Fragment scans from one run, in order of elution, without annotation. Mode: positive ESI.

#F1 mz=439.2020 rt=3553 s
327.0775	100
328.0812	11
383.1403	39
384.1437	5
439.2028	6

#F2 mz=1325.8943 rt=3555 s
439.2374	6
495.3004	26
551.3741	23
607.4202	33
663.5291	100

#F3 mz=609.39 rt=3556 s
440.2047	7
441.2085	8
495.2619	5
496.2688	46
497.2714	100
552.3301	14
553.3342	69
609.3969	14

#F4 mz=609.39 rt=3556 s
355.1214	10
496.3394	4
497.3212	8
552.4472	25
553.3775	100

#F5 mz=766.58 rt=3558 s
102.1273	41
103.1305	10
184.0730	20
280.2994	4
361.2731	7
377.3040	5
378.2757	17
389.3043	100
403.3182	3

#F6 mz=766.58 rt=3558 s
280.2958	3
361.3323	3
364.2784	4
378.2927	100
389.3667	44
390.2654	5
404.3210	4
406.3070	16
625.6019	6
748.6786	19

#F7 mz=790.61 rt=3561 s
184.0857	52
185.0686	13
186.1513	5
406.4202	3
605.6486	100

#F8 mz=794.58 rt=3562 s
184.0547	28
404.3699	5
405.3356	4
609.5931	7
613.7354	3
639.6219	3
652.6402	4
653.6186	100
734.6622	5
735.6257	8
750.6990	5
751.6292	19
776.7247	3

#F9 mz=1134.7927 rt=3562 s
612.6721	5
630.6968	57
648.6956	9
792.6914	9
810.7693	3
954.9462	17
972.6474	14
1116.8461	100

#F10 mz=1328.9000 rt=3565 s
328.1294	5
439.2498	6
440.2579	6
441.2646	5
495.2940	22
496.2897	37
497.2764	13
498.4110	4
551.4495	17
552.3632	17
553.3922	16
607.4193	13
608.4875	30
609.4681	26
610.4297	7
663.5112	32
664.4500	100
665.5117	100
666.5167	32

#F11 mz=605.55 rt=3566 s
135.0959	8
137.1226	6
149.1176	6
151.1934	7
153.1919	4
163.1241	4
165.1536	6
247.2375	21
249.2574	7
264.1877	5
265.2551	100
267.2702	34
321.2838	20
323.2986	4
531.5151	16
549.4773	7
586.6135	7
587.6552	8

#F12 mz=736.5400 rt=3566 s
184.0731	100
185.0765	22
186.0776	8
266.2838	15
283.2614	3
292.2987	4
294.3152	3
495.2625	7
551.3281	12
607.3906	5

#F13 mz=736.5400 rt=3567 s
184.0775	44
185.0692	17
266.3167	9
283.2507	9
284.2948	4
292.3597	5
294.3413	4
311.3624	3
465.3826	5
547.5466	3
551.5364	10
595.6412	5
607.4216	8
641.1016	3
663.4949	100
701.5743	4
718.7272	5
719.7461	6

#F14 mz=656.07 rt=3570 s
145.1109	8
159.1188	8
163.1853	6
171.2093	6
201.2587	14
209.1787	6
215.2426	12
217.2677	8
221.2198	5
249.2882	6
262.2589	7
300.3456	6
339.2776	5
341.4003	33
353.3627	8
363.4188	5
371.3388	37
372.3084	10
509.6149	5
553.7365	7
567.7681	7
581.6559	20
595.7177	6
599.4792	16
600.5639	10
637.6879	100
638.7516	62
639.7783	10

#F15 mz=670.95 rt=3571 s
283.2545	44
284.2394	51
285.3172	42
290.3549	4
295.3148	11
296.3063	10
312.3009	100
313.3215	35
335.2443	8
397.2596	11
411.2986	7
415.2559	4
425.2941	12
458.4204	6
523.4968	25
524.6046	5
557.3970	4
559.4719	6
612.5588	5
613.7163	14
614.5375	28
615.4412	5
635.4012	9
651.5304	4
652.6064	38
653.4764	55
654.3767	23
660.9526	5

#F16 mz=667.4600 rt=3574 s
554.3442	9
555.3815	12
609.4963	5
610.4764	38
611.4515	100

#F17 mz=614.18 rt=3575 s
147.0645	13
149.0446	41
151.0415	29
221.0844	36
222.0848	27
223.0806	53
224.0818	14
239.0943	14
241.0903	19
264.2675	42
265.2717	28
266.9995	14
268.0003	13
268.9958	32
283.0475	31
285.0084	41
286.0095	21
287.0060	88
288.0060	20
289.0036	19
299.0630	14
301.0585	32
356.0689	26
357.0671	100
358.0677	41
359.0646	46
402.9814	24
404.9793	42

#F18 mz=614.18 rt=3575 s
221.1745	3
223.2115	4
264.2643	5
283.1911	8
355.1024	20
356.1098	26
357.1105	100
358.1124	50
359.0923	67
373.2103	5
374.1925	4
375.1275	3
581.1573	12
597.1018	12

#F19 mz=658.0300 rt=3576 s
149.1518	15
265.2767	16
308.3465	8
317.1474	9
373.4325	34
376.3939	10
401.3626	9
428.4801	9
429.4674	9
481.6924	8
490.1451	7
499.5902	10
515.8611	8
546.0400	8
594.7313	11
595.8437	7
598.6548	9
599.6946	8
600.8053	8
601.7781	30
611.6439	8
621.6609	15
627.7432	7
628.9520	7
629.6766	8
639.7675	100
640.7783	72
641.6302	38

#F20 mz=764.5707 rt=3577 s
184.0621	75
185.0268	12
186.0672	13
361.3284	5
579.5594	100
584.6450	8
663.5252	20
754.7478	4

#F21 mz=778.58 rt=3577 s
93.0694	3
119.0852	3
184.0731	21
185.0767	4
283.2627	5
284.2664	4
294.3149	7
361.2728	5
387.2885	100
389.3040	7
392.2916	20

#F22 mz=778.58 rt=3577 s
387.3134	34
390.2844	6
392.3032	100
418.3181	7
637.7613	5
760.6547	17

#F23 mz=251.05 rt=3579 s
109.1489	6
113.1045	3
117.1523	15
152.9445	6
167.1752	3
177.1742	10
186.8431	15
189.2355	12
193.0862	9
209.0903	21
214.7683	5
233.1306	100

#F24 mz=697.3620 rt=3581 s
305.3436	18
323.3304	100
340.0081	25
678.6983	5
680.2875	79

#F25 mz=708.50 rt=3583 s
439.2022	6
495.2647	78
551.3278	100
607.3902	52
663.4524	10

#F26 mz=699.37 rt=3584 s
305.3269	15
306.3650	5
307.3189	4
323.4006	69
324.3665	22
325.3543	30
340.0665	14
341.0823	5
342.1092	17
680.8066	8
682.3213	100

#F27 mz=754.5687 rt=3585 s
266.3116	4
363.3503	8
364.3270	100
390.3369	4
391.3679	45
392.3229	23
613.6014	8
736.6917	19

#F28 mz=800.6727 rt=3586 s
184.0349	100
185.0269	13
659.6290	4
757.5938	12
781.7261	3
782.7120	17

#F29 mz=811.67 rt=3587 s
184.1053	100
627.6137	4
670.6777	8
751.6180	25
752.6288	15
793.7061	23

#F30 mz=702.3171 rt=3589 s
137.8224	6
164.1689	6
181.0146	7
200.1089	6
220.0181	6
269.1580	6
282.0532	7
311.2596	8
313.2717	17
314.1768	6
330.2083	6
339.2895	35
372.7786	5
401.4627	6
491.0635	5
508.2732	7
572.8209	6
577.0531	6
604.2695	7
607.4010	6
702.3204	100

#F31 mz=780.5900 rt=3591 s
95.0850	4
118.1223	5
184.0728	4
292.2992	3
363.2883	5
387.2884	8
388.2918	16
389.2964	13
390.2758	17
391.3198	100
392.2912	3
393.2956	3
417.3352	9
639.5704	8

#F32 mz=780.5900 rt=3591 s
364.2827	9
387.3076	4
388.3541	7
390.3558	100
391.3505	36
392.3510	19
393.3339	21
394.3439	11
417.4015	5
418.3586	6
639.6500	48
762.7084	23

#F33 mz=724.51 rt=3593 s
185.1266	5
283.2918	5
311.3304	74
313.0103	5
340.3846	18
361.2431	39
364.2762	91
365.3268	5
459.5009	5
577.5324	5
580.6455	5
596.8260	4
599.6401	5
600.4348	5
608.4781	4
609.5251	9
611.4345	6
617.8244	5
663.6136	13
664.5320	28
665.5165	100
666.5862	5
667.5163	33
668.6302	29
681.5809	5
705.8077	13
706.7191	43
707.6033	9

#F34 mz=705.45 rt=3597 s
184.1029	22
255.3160	4
366.2669	4
392.3707	12
393.2774	6
489.4944	4
563.7664	4
564.5999	30
573.6232	4
577.6917	4
589.6711	6
592.6338	6
605.7040	4
617.7844	5
631.7180	5
643.7220	4
644.7229	4
645.7997	12
647.6414	17
649.5337	19
659.6817	8
668.9786	5
669.7646	10
675.9190	3
685.7543	3
686.8159	36
687.7424	100
688.7072	9

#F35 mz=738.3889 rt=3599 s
227.2361	37
266.2945	57
267.3350	26
283.2574	15
311.2627	100
361.3156	17
378.3513	91
454.2947	17
455.3777	14
482.4822	81
500.3826	16
523.4749	20
535.9143	25
551.6305	27
553.7424	17
558.6902	19
608.4317	15
614.5100	16
624.6002	17
663.6129	26
665.7957	45
682.6277	18
694.6317	26
695.6700	82
703.7076	21
719.5571	13
720.7849	95
721.6984	52

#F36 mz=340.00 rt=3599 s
91.0081	1
104.0160	2
105.0240	1
118.9912	1
121.0188	1
124.0223	1
130.9912	15
168.9878	1
196.9828	5
216.9891	1
218.9847	2
230.0216	1
263.0107	2
276.0423	23
340.0042	100

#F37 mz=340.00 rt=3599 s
95.1070	5
104.0200	11
121.1490	8
131.1171	4
169.0178	5
191.2312	3
218.9738	8
223.2054	4
225.2650	3
263.1393	22
266.3353	6
276.0571	100
277.0276	3
322.3936	20
323.2654	4

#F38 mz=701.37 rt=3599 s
305.3396	6
324.3897	51
326.7270	7
338.9155	5
341.1686	9
342.0099	17
343.0662	14
343.9456	7
407.4285	3
473.4285	6
475.2299	9
529.6953	4
538.9031	3
539.5954	5
569.7686	5
571.6101	9
585.6816	5
589.5579	4
627.7805	4
629.7903	4
641.6419	43
643.6839	8
644.3762	4
645.5649	13
681.9114	5
682.7507	14
683.8456	84
684.4697	100

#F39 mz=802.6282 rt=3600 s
184.0580	100
185.0212	6
186.0455	4
283.2740	12
309.2989	11
617.6057	5
758.5677	5
759.6235	12
783.7518	4
784.7504	4

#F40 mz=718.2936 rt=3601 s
184.0881	63
255.2431	4
311.2703	4
378.4455	7
379.4060	11
380.4265	3
392.3856	3
405.4111	5
577.6117	100
657.8958	3
658.8460	4
661.6522	3
662.6100	4
699.7879	16
700.7590	22
701.5821	6

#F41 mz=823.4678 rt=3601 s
184.0577	100
185.0981	12
449.5015	8
454.5210	42
681.8824	9
682.6988	98
763.7079	22
764.7902	17
805.8674	20
806.5566	69

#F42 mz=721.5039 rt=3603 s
184.1006	100
185.1713	8
580.6063	20
661.5641	4
663.7044	5
686.8758	5
703.0926	5
703.9747	8
704.8686	21

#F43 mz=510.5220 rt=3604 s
311.2582	4
326.3430	12
339.2773	3
367.3896	8
368.4469	3
371.2679	4
397.4334	3
454.4018	4
475.5552	8
487.4952	5
491.9539	6
492.6884	37
493.4850	100

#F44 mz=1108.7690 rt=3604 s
199.1684	6
227.2000	100
228.2050	6
255.2316	51
283.2628	28
393.8168	4
462.2278	4
595.2093	4
598.4405	3
981.1735	4
1064.4727	3

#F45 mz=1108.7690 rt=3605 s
227.1026	5
255.2665	4
264.2429	3
283.2917	4
604.6106	58
622.6702	8
766.7929	6
784.6040	6
928.7091	21
946.7377	17
1090.7760	100

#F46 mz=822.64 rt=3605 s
184.0943	78
554.4190	5
681.6985	100
762.7087	9
763.7802	25

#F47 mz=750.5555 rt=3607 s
184.0371	91
184.9387	49
186.0997	17
255.2982	17
340.2341	22
361.4185	14
387.4189	22
390.3666	51
396.4676	11
425.3806	13
510.4549	16
550.6063	12
554.8297	8
565.6434	16
573.5783	10
603.6966	15
607.6375	38
609.7699	32
620.4844	8
626.6943	10
663.4113	100
664.7045	9
697.8671	13
715.7473	34
720.8136	21
731.9664	16
732.7863	48
733.7876	15

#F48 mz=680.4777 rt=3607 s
309.3602	5
311.3040	91
340.3412	8
436.7603	5
492.1915	3
536.5052	3
537.5093	14
554.5503	3
567.9443	3
577.5844	4
603.6928	3
622.6722	4
624.6687	5
635.7175	6
644.8561	15
645.6057	21
662.1220	13
662.8211	46
663.6094	100

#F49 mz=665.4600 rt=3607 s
439.2013	6
440.2044	13
441.2097	10
495.2641	10
496.2684	75
497.2709	100
552.3312	39
553.3344	91
608.3936	7
609.3961	34

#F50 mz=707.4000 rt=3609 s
184.0927	13
322.0210	97
333.3687	24
350.7870	6
351.4034	77
651.5452	6
688.8089	10
690.2884	100

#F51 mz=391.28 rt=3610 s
71.0847	13
149.0205	100
167.0483	19
261.1611	11
279.1872	85
292.2943	6
299.2549	6
317.2919	6
373.2627	8

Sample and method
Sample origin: Homo sapiens
Acquired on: LTQ Orbitrap Velos
Study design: Primary human microvascular endothelial cells were infected with icMERS-CoV or mock-treated, and lipids were profiled over a 0 to 48 h time course. The design compares infected cells with time-matched mock controls to capture the host lipidome response.
Material: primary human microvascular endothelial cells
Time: 36 h
Extract: MPLEx chloroform phase (lipids)
Method: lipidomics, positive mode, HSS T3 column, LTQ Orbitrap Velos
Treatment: icMERS-CoV infection
Project: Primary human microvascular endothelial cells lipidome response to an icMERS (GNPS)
